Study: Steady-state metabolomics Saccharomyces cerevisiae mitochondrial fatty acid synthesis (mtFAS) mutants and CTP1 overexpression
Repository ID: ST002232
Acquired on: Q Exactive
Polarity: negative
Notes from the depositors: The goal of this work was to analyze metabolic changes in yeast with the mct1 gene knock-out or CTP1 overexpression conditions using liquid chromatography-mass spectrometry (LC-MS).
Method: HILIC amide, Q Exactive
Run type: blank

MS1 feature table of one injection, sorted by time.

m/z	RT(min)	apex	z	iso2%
257.079	3.72	1.5e6	-	-
277.095	3.72	1.5e6	-	-
173.058	3.72	1.5e6	-	-
283.095	3.72	1.5e6	-	-
256.084	3.72	1.5e6	-	-
309.122	3.72	1.3e6	-	-
254.080	3.72	1.3e6	-	-
269.079	3.72	1.3e6	-	-
236.069	3.72	1.2e6	-	-
307.106	3.72	1.2e6	-	-
310.106	3.72	1.2e6	-	-
295.106	3.72	1.1e6	-	-
304.132	3.72	1.1e6	-	-
288.100	3.72	1.1e6	-	-
212.069	3.72	1.0e6	-	-
111.057	3.72	9.7e5	-	-
190.110	3.72	9.6e5	-	-
253.104	3.72	9.5e5	-	-
281.248	3.72	9.4e5	-	-
224.069	3.72	9.4e5	-	-
315.111	3.72	9.1e5	-	-
289.095	3.72	9.0e5	-	-
256.120	3.72	9.0e5	-	-
320.137	3.72	9.0e5	-	-
243.063	3.72	8.9e5	-	-
225.053	3.72	8.7e5	-	-
297.110	3.72	8.4e5	-	-
190.082	3.72	7.8e5	-	-
124.041	3.72	7.7e5	-	-
310.142	3.73	1.1e6	-	-
335.137	3.73	1.1e6	-	-
344.138	3.73	1.1e6	-	-
201.097	3.73	9.9e5	-	-
318.122	3.73	9.7e5	-	-
134.047	3.73	9.3e5	-	-
330.122	3.73	9.0e5	-	-
320.127	3.73	9.0e5	-	-
333.122	3.73	8.8e5	-	-
192.089	3.73	8.6e5	-	-
323.137	3.73	8.5e5	-	-
312.121	3.73	8.4e5	-	-
283.131	3.73	7.9e5	-	-
245.079	3.73	7.8e5	-	-
247.074	3.73	8.6e5	-	-
147.020	3.73	8.0e5	-	-
81.046	3.74	3.4e6	-	-
118.045	3.74	9.2e5	-	-
260.115	3.74	7.8e5	-	-
135.971	3.74	1.4e6	-	-
183.043	3.74	1.0e6	-	-
246.100	3.75	1.3e6	-	-
232.120	3.75	9.8e5	-	-
271.131	3.75	9.2e5	-	-
152.083	3.75	7.9e5	-	-
130.046	3.77	3.5e6	-	-
133.016	3.77	2.0e6	-	-
145.040	3.77	1.0e6	-	-
93.029	3.77	7.7e5	-	-
95.062	3.78	1.2e6	-	-
109.005	3.78	1.2e6	-	-
128.013	3.78	9.8e5	-	-
170.036	3.78	8.8e5	-	-
172.027	3.78	8.6e5	-	-
119.045	3.79	2.1e6	-	-
121.056	3.79	1.6e6	-	-
89.018	3.80	7.8e5	-	-
160.027	3.80	7.7e5	-	-
124.015	3.80	2.6e6	-	-
114.010	3.80	2.1e6	-	-
102.010	3.80	2.0e6	-	-
142.016	3.80	1.5e6	-	-
168.032	3.80	1.4e6	-	-
118.045	3.80	8.6e5	-	-
131.013	3.80	7.9e5	-	-
120.061	3.81	1.4e6	-	-
280.131	3.82	2.1e6	-	-
290.116	3.82	1.9e6	-	-
268.131	3.82	1.8e6	-	-
281.115	3.82	1.5e6	-	-
308.126	3.82	1.4e6	-	-
134.047	3.82	1.2e6	-	-
333.121	3.82	1.1e6	-	-
320.137	3.82	1.0e6	-	-
271.131	3.82	1.0e6	-	-
346.153	3.82	1.0e6	-	-
250.110	3.82	1.0e6	-	-
277.120	3.82	9.5e5	-	-
234.078	3.82	9.4e5	-	-
334.153	3.82	9.4e5	-	-
358.153	3.82	9.4e5	-	-
315.111	3.82	9.4e5	-	-
275.105	3.82	9.2e5	-	-
283.131	3.82	9.1e5	-	-
319.106	3.82	9.0e5	-	-
162.087	3.82	8.6e5	-	-
318.122	3.82	8.6e5	-	-
333.158	3.82	8.5e5	-	-
145.041	3.82	8.2e5	-	-
304.131	3.82	8.2e5	-	-
106.037	3.82	2.8e6	-	-
331.142	3.82	1.1e6	-	-
172.027	3.83	9.4e5	-	-
81.046	3.84	3.5e6	-	-
210.042	3.84	1.1e6	-	-
220.063	3.84	9.6e5	-	-
253.103	3.84	9.6e5	-	-
161.036	3.84	9.3e5	-	-
212.069	3.84	8.6e5	-	-
190.082	3.84	8.3e5	-	-
75.009	3.85	8.1e5	-	-
137.055	3.86	8.1e5	-	-
106.038	3.87	3.5e6	-	-
97.005	3.87	2.5e6	-	-
145.016	3.87	2.5e6	-	-
106.046	3.87	1.7e6	-	-
93.013	3.87	1.1e6	-	-
197.066	3.87	1.0e6	-	-
118.045	3.87	9.8e5	-	-
184.027	3.87	9.1e5	-	-
145.040	3.87	8.3e5	-	-
288.100	3.88	1.0e6	-	-
207.042	3.88	8.6e5	-	-
198.042	3.89	2.0e6	-	-
142.016	3.89	1.4e6	-	-
107.013	3.89	9.8e5	-	-
134.000	3.89	9.4e5	-	-
124.015	3.89	2.6e6	-	-
128.013	3.89	9.0e5	-	-
169.016	3.90	7.9e5	-	-
106.046	3.91	9.7e5	-	-
278.116	3.93	3.1e6	-	-
253.121	3.93	3.0e6	-	-
291.111	3.93	2.9e6	-	-
305.127	3.93	2.8e6	-	-
254.116	3.93	2.8e6	-	-
276.100	3.93	2.6e6	-	-
215.105	3.93	2.5e6	-	-
279.111	3.93	2.5e6	-	-
293.127	3.93	2.4e6	-	-
294.111	3.93	2.2e6	-	-
241.121	3.93	2.2e6	-	-
319.142	3.93	2.1e6	-	-
292.132	3.93	2.1e6	-	-
199.099	3.93	2.1e6	-	-
263.105	3.93	2.1e6	-	-
332.138	3.93	2.1e6	-	-
317.127	3.93	2.1e6	-	-
175.099	3.93	1.9e6	-	-
268.132	3.93	1.9e6	-	-
307.142	3.93	1.8e6	-	-
303.111	3.93	1.8e6	-	-
318.122	3.93	1.7e6	-	-
344.137	3.93	1.7e6	-	-
238.110	3.93	1.7e6	-	-
229.121	3.93	1.7e6	-	-
149.083	3.93	1.7e6	-	-
265.121	3.93	1.6e6	-	-
331.142	3.93	1.6e6	-	-
323.137	3.93	1.6e6	-	-
270.111	3.93	1.6e6	-	-
296.126	3.93	1.5e6	-	-
267.111	3.93	1.5e6	-	-
346.153	3.93	1.4e6	-	-
283.131	3.93	1.4e6	-	-
358.153	3.93	1.4e6	-	-
333.158	3.93	1.4e6	-	-
320.126	3.93	1.4e6	-	-
321.122	3.93	1.4e6	-	-
333.122	3.93	1.4e6	-	-
211.099	3.93	1.3e6	-	-
261.089	3.93	1.3e6	-	-
307.106	3.93	1.2e6	-	-
281.127	3.93	1.1e6	-	-
295.142	3.93	1.1e6	-	-
304.131	3.93	1.1e6	-	-
330.122	3.93	1.1e6	-	-
267.136	3.93	1.1e6	-	-
319.106	3.93	1.0e6	-	-
255.136	3.93	1.0e6	-	-
294.147	3.93	1.0e6	-	-
289.095	3.93	1.0e6	-	-
310.142	3.93	9.9e5	-	-
273.110	3.93	9.5e5	-	-
329.127	3.93	9.5e5	-	-
321.158	3.93	9.2e5	-	-
190.110	3.93	8.9e5	-	-
240.108	3.93	8.9e5	-	-
213.098	3.93	8.8e5	-	-
225.078	3.93	8.6e5	-	-
311.137	3.93	8.6e5	-	-
345.158	3.93	8.5e5	-	-
322.142	3.93	8.4e5	-	-
337.153	3.93	8.3e5	-	-
248.094	3.93	8.1e5	-	-
306.147	3.93	8.1e5	-	-
298.142	3.93	8.1e5	-	-
334.153	3.93	8.1e5	-	-
149.072	3.93	8.1e5	-	-
295.131	3.93	8.1e5	-	-
232.120	3.93	8.1e5	-	-
299.126	3.93	8.1e5	-	-
217.121	3.93	7.9e5	-	-
270.147	3.93	7.8e5	-	-
269.116	3.93	2.0e6	-	-
202.110	3.93	1.8e6	-	-
256.120	3.93	8.0e5	-	-
106.005	3.95	1.1e6	-	-
96.964	3.96	7.8e5	-	-
131.013	3.97	9.0e5	-	-
160.027	3.97	8.1e5	-	-
145.040	3.97	8.1e5	-	-
170.056	3.97	7.8e5	-	-
112.986	3.98	1.5e6	-	-
114.010	3.98	2.1e6	-	-
90.013	3.98	1.8e6	-	-
148.016	3.98	1.3e6	-	-
91.013	3.98	1.3e6	-	-
166.016	3.98	9.6e5	-	-
128.013	3.98	9.3e5	-	-
103.018	3.99	1.6e6	-	-
213.053	3.99	1.2e6	-	-
80.002	3.99	8.7e5	-	-
144.032	3.99	8.6e5	-	-
162.050	3.99	8.2e5	-	-
121.016	3.99	8.1e5	-	-
121.056	4.00	1.7e6	-	-
106.048	4.00	1.0e6	-	-
81.046	4.00	3.5e6	-	-
202.110	4.00	1.9e6	-	-
209.083	4.00	1.5e6	-	-
242.116	4.00	1.2e6	-	-
134.047	4.00	9.6e5	-	-
271.131	4.00	8.8e5	-	-
320.137	4.00	8.6e5	-	-
330.122	4.00	8.2e5	-	-
111.057	4.00	8.1e5	-	-
310.142	4.00	8.0e5	-	-
277.121	4.01	8.2e5	-	-
295.106	4.01	8.2e5	-	-
295.142	4.01	7.7e5	-	-
334.153	4.01	7.7e5	-	-
106.037	4.01	2.6e6	-	-
145.028	4.01	9.7e5	-	-
212.069	4.01	8.6e5	-	-
120.033	4.01	8.5e5	-	-
108.029	4.01	8.1e5	-	-
122.040	4.02	8.5e5	-	-
148.063	4.02	3.9e6	-	-
81.046	4.02	3.7e6	-	-
276.100	4.02	2.7e6	-	-
268.095	4.02	2.2e6	-	-
280.095	4.02	1.9e6	-	-
226.085	4.02	1.8e6	-	-
148.071	4.02	1.6e6	-	-
217.084	4.02	1.3e6	-	-
185.066	4.02	1.2e6	-	-
248.069	4.02	1.1e6	-	-
206.068	4.02	1.1e6	-	-
270.100	4.02	9.7e5	-	-
157.060	4.02	9.6e5	-	-
275.105	4.02	9.2e5	-	-
274.084	4.02	8.7e5	-	-
161.055	4.02	8.4e5	-	-
133.016	4.03	1.8e6	-	-
135.040	4.03	1.7e6	-	-
118.045	4.03	1.0e6	-	-
241.121	4.05	2.3e6	-	-
335.137	4.05	1.0e6	-	-
229.121	4.05	9.4e5	-	-
253.104	4.05	8.6e5	-	-
330.122	4.05	8.4e5	-	-
283.131	4.05	8.2e5	-	-
307.142	4.05	1.1e6	-	-
151.099	4.05	1.1e6	-	-
190.110	4.05	1.1e6	-	-
184.027	4.06	1.0e6	-	-
91.034	4.07	1.8e6	-	-
262.085	4.07	1.7e6	-	-
317.127	4.07	1.5e6	-	-
216.053	4.07	1.3e6	-	-
259.095	4.07	1.2e6	-	-
203.069	4.07	1.1e6	-	-
346.153	4.07	1.1e6	-	-
242.116	4.07	1.1e6	-	-
224.069	4.07	1.0e6	-	-
254.068	4.07	1.0e6	-	-
134.047	4.07	9.4e5	-	-
297.110	4.07	9.3e5	-	-
273.110	4.07	8.7e5	-	-
178.026	4.07	8.5e5	-	-
192.089	4.07	8.2e5	-	-
284.090	4.07	8.1e5	-	-
225.078	4.07	7.7e5	-	-
152.083	4.07	7.7e5	-	-
168.032	4.08	2.0e6	-	-
106.048	4.08	1.8e6	-	-
142.016	4.08	1.6e6	-	-
194.047	4.08	1.4e6	-	-
169.040	4.08	1.2e6	-	-
117.029	4.08	1.1e6	-	-
245.079	4.08	9.5e5	-	-
207.042	4.08	8.7e5	-	-
187.026	4.08	8.1e5	-	-
121.028	4.09	3.5e6	-	-
145.016	4.09	3.0e6	-	-
106.046	4.09	2.6e6	-	-
156.032	4.09	2.2e6	-	-
175.026	4.09	1.8e6	-	-
103.018	4.09	1.8e6	-	-
118.045	4.09	1.0e6	-	-
156.040	4.09	9.1e5	-	-
106.018	4.09	8.2e5	-	-
135.044	4.09	8.3e5	-	-
108.029	4.10	8.2e5	-	-
304.131	4.10	1.1e6	-	-
255.136	4.10	9.6e5	-	-
289.095	4.10	9.4e5	-	-
244.120	4.10	9.0e5	-	-
335.137	4.10	8.7e5	-	-
112.986	4.11	1.5e6	-	-
75.009	4.11	7.8e5	-	-
265.084	4.12	1.3e6	-	-
258.099	4.12	1.0e6	-	-
134.047	4.12	9.6e5	-	-
243.063	4.12	8.9e5	-	-
331.142	4.12	8.9e5	-	-
323.137	4.12	8.7e5	-	-
267.111	4.12	8.5e5	-	-
184.052	4.12	8.5e5	-	-
106.048	4.12	1.6e6	-	-
160.015	4.12	1.0e6	-	-
214.085	4.12	7.8e5	-	-
281.248	4.13	9.8e5	-	-
211.099	4.13	8.7e5	-	-
135.971	4.13	2.0e6	-	-
169.016	4.14	8.2e5	-	-
92.029	4.14	1.2e6	-	-
91.033	4.15	1.5e6	-	-
145.040	4.15	1.1e6	-	-
176.998	4.15	7.9e5	-	-
97.005	4.15	3.1e6	-	-
174.042	4.15	2.6e6	-	-
124.015	4.15	2.6e6	-	-
103.018	4.15	1.4e6	-	-
120.061	4.15	1.4e6	-	-
80.002	4.15	1.1e6	-	-
133.016	4.16	2.2e6	-	-
283.264	4.16	1.6e6	-	-
144.032	4.16	9.9e5	-	-
158.011	4.16	8.5e5	-	-
91.033	4.17	1.8e6	-	-
106.049	4.17	9.5e5	-	-
125.000	4.17	8.3e5	-	-
183.042	4.18	1.2e6	-	-
135.044	4.18	8.0e5	-	-
134.047	4.19	8.5e5	-	-
204.078	4.19	9.5e5	-	-
189.090	4.19	8.9e5	-	-
111.057	4.19	7.9e5	-	-
103.018	4.20	1.6e6	-	-
89.018	4.20	1.0e6	-	-
134.047	4.20	8.3e5	-	-
118.005	4.20	3.3e6	-	-
124.015	4.20	2.7e6	-	-
145.016	4.20	2.3e6	-	-
130.029	4.20	1.7e6	-	-
114.010	4.20	1.5e6	-	-
106.036	4.20	1.5e6	-	-
101.000	4.20	1.3e6	-	-
142.016	4.20	1.3e6	-	-
105.034	4.20	1.2e6	-	-
202.037	4.20	8.8e5	-	-
121.016	4.20	8.4e5	-	-
107.013	4.20	8.1e5	-	-
131.013	4.21	8.2e5	-	-
161.055	4.21	7.8e5	-	-
92.029	4.22	1.2e6	-	-
106.005	4.23	1.5e6	-	-
80.002	4.23	9.1e5	-	-
123.068	4.24	1.3e6	-	-
250.085	4.25	2.3e6	-	-
149.083	4.25	1.7e6	-	-
192.042	4.25	9.6e5	-	-
297.110	4.25	8.5e5	-	-
111.057	4.25	8.5e5	-	-
202.062	4.25	8.5e5	-	-
253.104	4.25	8.8e5	-	-
147.040	4.26	1.5e6	-	-
190.081	4.26	8.1e5	-	-
154.028	4.26	7.8e5	-	-
112.986	4.26	2.4e6	-	-
120.033	4.27	9.4e5	-	-
137.084	4.27	7.8e5	-	-
142.016	4.29	1.5e6	-	-
147.044	4.29	7.8e5	-	-
132.040	4.30	3.3e6	-	-
147.040	4.30	1.6e6	-	-
128.026	4.30	1.3e6	-	-
171.031	4.30	2.0e6	-	-
134.000	4.30	8.3e5	-	-
